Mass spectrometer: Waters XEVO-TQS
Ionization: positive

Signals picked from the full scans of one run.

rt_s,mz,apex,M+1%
224,714.854,1.3e8,-
224,714.918,1.3e8,-
224,715.110,1.3e8,-
225,714.598,1.3e8,-
225,202.302,1.3e8,-
225,202.238,1.3e8,-
225,202.174,1.3e8,-
225,202.110,1.3e8,-
225,202.046,1.3e8,-
225,201.982,1.3e8,-
225,201.918,1.3e8,-
225,201.854,1.3e8,-
225,201.790,1.3e8,-
225,202.366,1.3e8,-
225,202.430,1.3e8,-
225,714.662,1.3e8,-
225,715.238,1.3e8,-
225,715.174,1.3e8,-
225,201.726,1.3e8,-
225,202.494,1.2e8,-
225,201.662,1.1e8,-
226,714.534,1.3e8,-
226,715.302,1.3e8,-
226,715.366,1.3e8,-
226,715.430,1.3e8,-
226,715.814,1.3e8,-
226,715.750,1.3e8,-
226,715.942,1.3e8,-
226,715.622,1.3e8,-
226,715.878,1.3e8,-
226,716.070,1.3e8,-
226,716.134,1.2e8,-
226,716.198,1.1e8,-
226,716.262,9.8e7,-
226,716.326,8.9e7,-
226,716.390,7.3e7,-
226,716.518,5.0e7,-
226,716.646,4.4e7,-
226,716.710,3.8e7,-
227,714.470,1.3e8,-
227,715.494,1.3e8,-
227,715.686,1.3e8,-
227,716.006,1.3e8,-
227,716.454,5.7e7,-
227,716.582,4.3e7,-
227,716.838,4.3e7,-
227,716.902,4.0e7,-
228,715.558,1.3e8,-
228,714.406,1.0e8,-
228,716.774,3.9e7,-
228,734.184,3.8e7,-
228,716.966,3.7e7,-
228,717.030,3.6e7,-
230,714.342,5.1e7,-
230,734.248,3.2e7,-
231,408.821,3.2e7,-
232,409.205,3.6e7,-
232,409.397,3.3e7,-
233,409.077,3.5e7,-
239,194.427,3.0e7,-
240,714.982,1.3e8,-
240,832.818,2.7e7,-
241,715.046,1.3e8,-
241,714.918,1.3e8,-
242,714.790,1.3e8,-
243,714.662,1.3e8,-
243,715.110,1.3e8,-
243,832.690,2.8e7,-
244,714.726,1.3e8,-
244,714.854,1.3e8,-
244,715.174,1.3e8,-
244,831.858,3.7e7,-
244,757.547,3.7e7,-
247,714.598,1.3e8,-
247,831.666,2.9e7,-
249,760.235,3.3e7,-
251,709.349,6.2e7,-
251,712.358,5.7e7,-
251,738.345,3.4e7,-
251,759.467,3.1e7,-
252,714.918,1.3e8,-
252,737.705,4.1e7,-
252,759.275,3.6e7,-
254,758.635,4.5e7,-
254,759.851,3.9e7,-
254,759.339,3.1e7,-
255,712.422,4.8e7,-
255,737.833,4.5e7,-
255,738.153,4.4e7,-
255,712.486,3.8e7,-
255,694.564,3.7e7,-
255,832.882,3.1e7,-
256,737.129,6.1e7,-
256,327.202,5.6e7,-
256,737.193,5.6e7,-
256,736.680,5.2e7,-
256,692.387,5.1e7,-
256,737.769,4.7e7,-
256,738.089,4.6e7,-
256,736.553,4.5e7,-
